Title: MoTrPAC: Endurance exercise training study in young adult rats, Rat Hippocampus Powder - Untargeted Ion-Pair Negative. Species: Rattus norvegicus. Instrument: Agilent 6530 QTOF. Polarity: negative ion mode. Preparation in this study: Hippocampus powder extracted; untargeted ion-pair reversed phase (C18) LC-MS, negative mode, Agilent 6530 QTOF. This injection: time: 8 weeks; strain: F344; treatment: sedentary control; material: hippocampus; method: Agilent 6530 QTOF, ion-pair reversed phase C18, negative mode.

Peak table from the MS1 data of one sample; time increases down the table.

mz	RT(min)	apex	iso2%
389.038	6.58	1.1e3	-
471.042	6.58	9.5e2	-
419.049	6.60	2.7e3	-
531.062	6.60	1.4e3	-
425.065	6.60	1.2e3	-
203.084	6.60	1.0e3	-
395.056	6.60	9.8e2	-
116.929	6.63	1.1e3	-
1051.948	6.67	1.4e3	-
289.033	6.67	1.4e3	-
229.012	6.67	9.5e2	-
744.989	6.68	1.7e3	-
647.014	6.68	1.6e3	-
1007.008	6.68	1.3e3	-
723.005	6.68	1.2e3	-
713.048	6.68	1.0e3	-
907.039	6.68	9.6e2	-
1110.993	6.70	1.8e3	-
491.055	6.70	1.7e3	-
401.025	6.70	1.7e3	-
1136.927	6.70	1.6e3	-
917.001	6.70	1.5e3	-
461.046	6.70	1.5e3	-
685.053	6.70	1.5e3	-
1104.981	6.70	1.1e3	-
470.996	6.70	1.1e3	-
1128.954	6.70	1.0e3	-
789.018	6.70	1.0e3	-
655.042	6.70	9.6e2	-
1034.991	6.70	9.6e2	-
582.937	6.70	9.5e2	-
462.978	6.72	4.4e3	-
552.983	6.72	3.8e3	-
991.040	6.72	3.8e3	-
724.996	6.72	3.6e3	-
746.977	6.72	3.0e3	-
259.023	6.72	2.3e3	-
1185.032	6.72	2.2e3	-
1013.022	6.72	2.1e3	-
1069.019	6.72	2.0e3	-
1179.017	6.72	1.7e3	-
1134.972	6.72	1.6e3	-
666.057	6.72	1.3e3	-
813.012	6.72	1.2e3	-
453.018	6.72	1.1e3	-
455.082	6.72	1.0e3	-
350.982	6.72	9.5e2	-
634.992	6.73	5.1e3	-
925.006	6.73	4.7e3	23
1022.982	6.73	4.3e3	-
472.063	6.73	4.1e3	-
897.008	6.73	3.9e3	-
797.045	6.73	3.9e3	-
918.992	6.73	3.7e3	-
1075.037	6.73	3.3e3	-
850.970	6.73	2.9e3	-
819.027	6.73	2.6e3	-
822.971	6.73	2.4e3	-
1001.001	6.73	2.3e3	-
844.954	6.73	2.2e3	-
1119.000	6.73	2.0e3	-
570.955	6.73	1.7e3	-
742.965	6.73	1.6e3	-
948.946	6.73	1.5e3	-
936.962	6.73	1.3e3	-
994.985	6.73	1.3e3	-
1142.948	6.73	1.2e3	-
958.947	6.73	1.1e3	-
570.284	6.73	1.0e3	-
595.022	6.73	9.9e2	-
1056.926	6.73	9.7e2	-
534.187	6.73	9.6e2	-
1016.966	6.75	4.0e3	-
1112.987	6.75	3.3e3	-
752.994	6.75	3.0e3	-
1038.949	6.75	2.5e3	-
1194.996	6.75	2.5e3	-
440.993	6.75	2.5e3	-
1188.979	6.75	2.3e3	-
672.942	6.75	1.7e3	-
574.966	6.75	1.7e3	-
1037.930	6.75	1.4e3	-
482.104	6.75	1.4e3	-
1130.957	6.75	1.2e3	-
398.940	6.75	1.1e3	-
1132.961	6.75	1.1e3	-
942.943	6.75	1.0e3	-
1116.976	6.75	1.0e3	-
1120.965	6.75	9.6e2	-
1126.962	6.75	9.4e2	-
656.974	6.77	3.8e3	-
78.960	6.77	3.0e3	-
940.977	6.77	2.8e3	-
946.990	6.77	1.9e3	-
1044.964	6.77	1.8e3	-
484.960	6.77	1.7e3	-
386.985	6.77	1.6e3	-
678.956	6.77	1.5e3	-
477.015	6.77	1.5e3	-
754.952	6.77	1.5e3	-
650.959	6.77	1.4e3	-
1060.934	6.77	1.3e3	-
872.954	6.78	1.4e3	-
485.013	6.78	1.3e3	-
492.985	6.78	1.1e3	-
844.099	6.82	4.9e3	-
694.067	6.82	4.1e3	-
792.045	6.82	3.9e3	-
389.097	6.82	3.3e3	-
1195.146	6.82	3.1e3	-
1038.094	6.82	2.6e3	-
770.060	6.82	2.5e3	-
688.053	6.82	2.2e3	-
965.060	6.82	2.2e3	-
1035.089	6.82	2.2e3	-
620.029	6.82	2.1e3	-
103.040	6.82	1.5e3	-
1061.082	6.82	1.4e3	-
522.055	6.83	5.1e3	-
1158.202	6.83	4.9e3	38
1017.116	6.83	4.6e3	-
516.040	6.83	3.8e3	-
1173.163	6.83	3.8e3	-
995.138	6.83	3.8e3	30
1023.132	6.83	3.2e3	-
1099.128	6.83	2.8e3	-
921.099	6.83	2.2e3	-
448.071	6.83	2.1e3	-
851.120	6.83	2.1e3	-
1192.141	6.83	2.0e3	64
943.081	6.83	1.8e3	-
895.171	6.83	1.8e3	-
863.074	6.83	1.5e3	-
534.011	6.83	1.4e3	-
1168.153	6.83	1.1e3	-
865.072	6.83	9.6e2	-
1062.184	6.85	4.7e3	36
905.130	6.85	4.6e3	-
986.189	6.85	3.4e3	31
1114.235	6.85	3.4e3	48
1170.159	6.85	3.3e3	62
1130.202	6.85	3.2e3	31
254.079	6.85	2.2e3	-
325.991	6.85	1.8e3	-
1084.165	6.85	1.7e3	-
1190.255	6.85	1.6e3	-
580.121	6.85	1.5e3	-
1103.245	6.85	1.3e3	-
1133.207	6.85	1.3e3	-
1163.227	6.85	1.2e3	-
536.007	6.85	1.1e3	-
755.102	6.87	3.5e3	-
1170.781	6.87	3.3e3	-
841.092	6.87	2.4e3	88
1133.760	6.87	2.2e3	-
1181.772	6.87	2.0e3	-
666.075	6.87	1.9e3	-
288.067	6.87	1.8e3	-
1092.254	6.87	1.7e3	-
228.100	6.87	1.6e3	-
1066.229	6.87	1.4e3	-
735.057	6.87	1.3e3	-
1041.050	6.87	1.2e3	-
1159.792	6.88	4.9e3	-
998.145	6.88	4.7e3	58
476.075	6.88	3.5e3	-
1040.201	6.88	3.4e3	38
143.047	6.88	2.8e3	-
1122.772	6.88	2.6e3	-
1037.196	6.88	2.6e3	31
920.242	6.88	2.3e3	-
1085.274	6.88	1.9e3	-
129.020	6.88	1.9e3	-
1096.128	6.88	1.7e3	-
739.039	6.88	1.3e3	-
1148.178	6.88	1.3e3	-
166.018	6.90	4.6e3	-
749.087	6.90	3.0e3	-
1074.286	6.90	2.6e3	-
128.036	6.90	2.1e3	-
831.126	6.90	1.8e3	-
1140.766	6.90	1.6e3	-
621.148	6.90	1.6e3	-
741.040	6.90	1.6e3	-
1039.105	6.90	1.5e3	-
667.083	6.90	1.5e3	-
767.056	6.90	1.5e3	-
1055.225	6.90	1.5e3	-
691.062	6.90	1.3e3	-
941.130	6.92	4.6e3	-
1070.180	6.92	2.5e3	-
324.087	6.92	1.6e3	-
1054.215	6.92	1.3e3	-
806.055	6.92	1.2e3	-
1152.753	6.92	1.2e3	-
338.067	6.92	1.1e3	-
1053.117	6.92	1.0e3	-
747.134	6.93	4.3e3	-
867.092	6.93	3.9e3	23
612.063	6.93	3.5e3	-
